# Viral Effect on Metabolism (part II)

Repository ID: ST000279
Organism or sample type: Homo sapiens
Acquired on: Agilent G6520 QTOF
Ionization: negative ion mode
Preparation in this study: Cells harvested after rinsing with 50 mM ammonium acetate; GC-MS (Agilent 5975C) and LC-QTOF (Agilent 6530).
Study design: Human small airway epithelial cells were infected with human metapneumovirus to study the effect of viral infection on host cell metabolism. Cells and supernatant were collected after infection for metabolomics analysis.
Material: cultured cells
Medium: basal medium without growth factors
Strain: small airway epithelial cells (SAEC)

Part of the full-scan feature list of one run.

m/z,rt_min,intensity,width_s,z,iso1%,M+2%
631.166,9.88,3.8e3,8,1,32,-
433.183,10.01,6.8e3,36,-,-,-
321.092,10.06,1.4e4,35,-,-,-
240.091,10.13,2.4e4,35,-,-,-
649.300,10.13,7.6e3,34,1,35,20
861.237,10.13,6.0e3,29,1,40,-
760.252,10.15,6.2e3,36,-,-,-
403.095,10.15,3.9e3,36,1,27,-
319.094,10.16,2.1e5,35,1,13,-
996.353,10.16,4.6e3,32,-,-,-
757.252,10.18,1.1e5,36,1,30,21
1017.333,10.18,6.5e4,33,1,41,30
579.173,10.18,3.2e4,30,1,26,-
601.155,10.18,1.5e4,33,-,-,-
237.091,10.20,4.7e6,34,1,10,5
497.171,10.20,7.0e5,37,1,20,11
475.189,10.20,2.5e5,33,1,22,12
1040.317,10.20,5.4e3,29,1,70,28
995.350,10.21,1.0e4,32,-,-,-
839.251,10.21,8.0e3,28,-,-,-
521.151,10.21,7.3e3,33,-,-,-
513.142,10.21,7.1e3,38,-,-,-
781.232,10.21,5.9e3,30,-,-,-
402.099,10.23,7.6e3,37,-,-,-
602.158,10.23,4.3e3,32,-,-,-
743.178,10.23,4.0e3,34,1,37,-
773.223,10.23,3.7e3,37,-,-,-
661.175,10.25,1.3e4,31,-,-,-
1039.314,10.25,1.2e4,29,-,-,-
581.171,10.25,4.6e3,32,-,-,-
945.220,10.25,3.9e3,30,-,-,-
519.153,10.26,5.7e4,34,1,21,-
648.194,10.26,7.9e3,36,1,33,-
136.007,10.26,7.4e3,35,-,-,-
1123.298,10.26,7.2e3,30,1,52,31
779.233,10.28,2.6e4,31,1,34,-
864.220,10.28,3.9e3,32,1,73,-
401.096,10.30,4.7e4,37,-,-,-
483.099,10.30,1.4e4,39,-,-,-
541.135,10.31,1.5e4,34,-,-,-
603.138,10.31,1.1e4,34,-,-,-
683.157,10.31,6.7e3,33,-,-,-
908.272,10.31,4.3e3,35,1,43,-
259.073,10.33,1.5e5,39,1,11,6
341.075,10.33,4.4e4,39,1,14,-
863.218,10.33,1.3e4,32,-,-,-
235.076,10.33,8.4e3,41,-,-,-
885.198,10.33,7.2e3,31,1,32,-
1145.278,10.33,4.5e3,30,1,50,-
670.177,10.33,4.2e3,34,1,34,-
707.119,10.35,4.5e3,32,1,28,-
388.115,10.36,3.4e4,38,1,18,-
449.161,10.36,2.4e4,39,-,-,-
423.078,10.36,1.9e4,37,1,18,-
257.054,10.36,1.1e4,56,-,-,-
685.139,10.36,8.4e3,33,1,29,-
907.180,10.36,5.0e3,18,-,-,-
565.102,10.36,4.5e3,38,1,27,-
767.143,10.36,4.5e3,32,1,34,-
299.065,10.38,1.7e4,37,1,13,-
625.116,10.38,1.2e4,18,1,24,18
505.081,10.38,8.1e3,38,1,25,-
647.099,10.40,8.4e3,14,1,24,16
410.097,10.40,7.1e3,20,-,-,-
381.067,10.41,9.8e3,38,1,17,-
507.061,10.41,9.4e3,20,1,21,-
450.164,10.41,5.9e3,39,-,-,-
432.079,10.41,5.5e3,16,-,-,-
731.082,10.41,3.8e3,12,1,28,-
365.036,10.43,1.9e4,20,1,14,8
753.063,10.43,4.5e3,13,1,33,-
447.039,10.45,9.3e3,17,1,20,-
529.041,10.45,6.6e3,16,1,19,-
589.064,10.45,5.6e3,19,1,26,-
425.062,10.45,5.3e3,39,1,22,-
487.030,10.45,3.8e3,20,-,-,-
411.059,10.45,3.7e3,36,-,-,-
405.029,10.46,9.2e3,20,1,14,-
471.001,10.46,6.4e3,23,1,20,-
210.038,10.48,1.2e4,22,-,-,-
128.035,10.50,2.3e5,44,1,7,-
510.992,10.50,4.4e3,27,-,-,-
576.965,10.50,4.0e3,28,-,-,-
340.106,10.51,1.1e4,17,-,-,-
232.020,10.51,6.4e3,19,-,-,-
255.107,10.51,4.1e3,62,-,-,-
150.017,10.53,1.6e4,21,1,8,-
345.014,10.55,1.1e4,47,-,-,-
387.025,10.55,7.0e3,43,1,17,-
255.981,10.55,4.8e3,17,-,-,-
532.975,10.56,3.9e3,36,-,-,-
427.014,10.60,4.2e3,40,-,-,-
305.023,10.61,1.2e4,48,-,-,-
223.019,10.61,9.9e3,61,-,-,-
59.014,10.65,4.1e4,103,1,3,-
450.977,10.65,6.4e3,39,1,15,-
263.012,10.65,6.0e3,55,-,-,-
328.983,10.68,2.1e4,45,-,-,-
410.986,10.68,1.2e4,40,-,-,-
193.059,10.68,7.1e3,71,1,14,-
492.988,10.68,5.6e3,37,-,-,-
392.935,10.70,5.7e3,39,-,-,-
181.008,10.71,1.2e4,75,-,-,-
516.949,10.71,4.6e3,36,-,-,-
141.017,10.73,1.8e5,92,1,5,-
246.981,10.73,2.9e4,60,1,9,-
474.940,10.73,4.2e3,39,-,-,-
286.973,10.75,1.4e4,53,1,8,-
368.975,10.75,1.0e4,40,1,11,-
434.947,10.75,7.6e3,40,-,-,-
352.944,10.76,1.1e4,50,-,-,-
99.006,10.76,3.7e3,69,-,-,-
980.017,10.80,3.7e5,1216,1,21,-
458.907,10.80,3.7e3,41,-,-,-
176.983,10.81,1.6e4,116,-,-,-
270.942,10.81,1.2e4,59,-,-,-
310.933,10.86,7.4e3,56,1,8,-
376.906,10.88,6.1e3,42,-,-,-
824.724,10.88,4.9e3,40,-,-,-
930.688,10.88,3.6e3,29,-,-,-
506.831,10.90,5.5e3,49,-,-,-
400.867,10.91,1.4e4,48,-,-,-
228.931,10.91,1.1e4,63,-,-,-
198.965,10.91,6.0e3,110,1,11,-
164.978,10.91,4.8e3,65,-,-,-
188.939,10.95,3.3e4,67,-,-,-
204.970,10.95,1.2e4,67,-,-,-
334.895,10.95,1.0e4,52,-,-,-
612.795,10.95,5.3e3,46,-,-,-
440.860,10.96,4.9e3,48,-,-,-
294.903,10.98,1.9e4,55,1,5,-
291.057,11.11,6.7e3,45,-,-,-
502.983,11.11,4.3e3,38,-,-,-
267.093,11.13,7.1e3,52,-,-,-
568.954,11.13,3.8e3,37,-,-,-
167.080,11.15,9.7e3,51,1,13,-
313.185,11.15,6.9e3,17,-,-,-
397.018,11.15,5.6e3,45,1,14,-
462.989,11.16,6.0e3,40,1,13,-
203.056,11.16,3.9e3,58,-,-,-
357.026,11.18,8.6e3,43,-,-,-
185.091,11.20,9.6e3,52,-,-,-
177.038,11.43,4.1e3,108,-,-,-
251.062,11.50,5.5e3,52,-,-,-
357.170,11.53,6.6e3,50,-,-,-
305.025,11.53,5.0e3,41,-,-,-
333.065,11.55,4.9e3,54,-,-,-
208.071,11.55,4.6e3,188,-,-,-
285.047,11.55,3.9e3,120,1,21,-
227.101,11.56,2.3e4,54,-,-,-
263.067,11.58,4.6e3,59,-,-,-
145.098,11.60,1.1e5,56,1,8,-
309.103,11.61,4.4e3,51,-,-,-
135.029,11.68,3.8e3,16,-,-,-
285.100,11.70,6.0e3,190,-,-,-
982.993,11.76,3.0e4,5,1,23,-
1033.988,11.76,1.2e4,5,1,21,-
955.973,11.76,8.0e3,5,-,-,-
880.022,11.80,7.2e3,1216,-,-,-
249.033,11.96,3.6e3,14,-,-,-
982.995,12.08,1.8e4,4,1,18,-
247.042,12.11,9.0e3,91,-,-,-
248.972,12.20,9.1e3,352,-,-,-
195.050,12.21,3.7e3,17,-,-,-
249.037,12.23,3.8e3,29,-,-,-
116.964,12.28,5.7e3,150,-,-,-
151.026,12.38,5.8e3,21,-,-,-
122.967,12.40,1.6e4,49,-,-,-
244.905,12.40,4.4e3,46,-,-,-
310.877,12.43,6.1e3,41,-,-,-
204.913,12.45,1.5e4,45,-,-,-
247.049,12.75,6.4e3,43,1,16,-
132.030,12.96,1.0e4,11,-,-,-
154.012,12.96,5.5e3,10,-,-,-
289.965,13.03,4.6e3,14,-,-,-
208.067,13.03,4.3e3,12,-,-,-
208.020,13.06,1.2e4,14,-,-,-
223.994,13.06,5.3e3,14,-,-,-
168.028,13.08,6.9e4,12,1,6,2
315.080,13.08,3.9e4,9,1,13,4
359.043,13.08,1.4e4,9,1,14,-
184.002,13.08,1.3e4,12,1,8,9
375.017,13.08,8.2e3,9,1,14,10
273.992,13.08,8.0e3,15,-,-,-
146.046,13.10,3.0e5,10,1,6,1
128.035,13.10,3.5e4,10,1,7,-
337.062,13.10,1.9e4,9,1,12,-
353.035,13.10,7.9e3,9,-,-,-
331.054,13.10,7.9e3,9,1,11,11
540.052,13.16,1.4e4,12,1,21,6
662.100,13.16,1.1e4,12,1,27,6
562.034,13.18,5.3e3,13,1,22,-
138.941,13.63,8.5e3,161,-,-,-
204.913,13.65,1.0e4,89,-,-,-
416.269,13.85,4.9e3,147,1,33,-
177.042,13.85,4.7e3,181,1,12,-
274.103,14.01,8.7e3,12,-,-,-
253.021,14.44,4.7e3,147,-,-,-
447.273,14.44,3.6e3,539,-,-,-
247.050,14.69,5.0e3,21,-,-,-
